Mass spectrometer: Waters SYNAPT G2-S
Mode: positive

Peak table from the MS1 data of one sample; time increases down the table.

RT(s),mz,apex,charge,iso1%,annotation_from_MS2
512,239.222,2.5e3,-,-,
512,84.080,1.8e3,-,-,
512,908.257,1.7e3,1,66,
512,339.227,1.6e3,1,37,
512,199.191,1.4e3,-,-,
512,243.218,6.6e2,-,-,
512,75.091,5.5e2,-,-,
512,516.541,4.8e2,-,-,
514,906.259,2.4e3,-,-,
514,139.049,1.5e3,-,-,
514,269.099,1.0e3,-,-,
514,1056.302,5.9e2,-,-,
516,982.279,1.2e3,-,-,
516,980.278,1.2e3,-,-,
516,355.069,7.4e2,1,37,
519,759.221,3.4e3,-,-,
519,761.225,9.9e2,1,59,
519,710.204,9.4e2,-,-,
521,182.189,6.6e3,-,-,C12H24N+
521,761.219,1.6e3,-,-,
521,252.160,6.1e2,-,-,
521,135.043,5.4e2,-,-,
521,1054.300,4.9e2,1,97,
523,832.239,3.6e3,1,83,
523,983.282,7.7e2,-,-,
523,325.211,7.6e2,-,-,
523,288.216,4.7e2,-,-,
525,836.235,7.2e2,-,-,
525,818.356,5.4e2,-,-,
525,549.479,5.3e2,-,-,
525,823.754,5.3e2,-,-,
527,183.193,1.1e3,-,-,
527,285.333,5.3e2,-,-,
527,316.247,4.7e2,-,-,
530,480.307,6.0e3,1,25,
530,907.260,2.2e3,-,-,
530,843.680,1.0e3,-,-,
530,815.650,9.4e2,-,-,
530,981.280,9.3e2,-,-,
530,794.721,8.4e2,-,-,
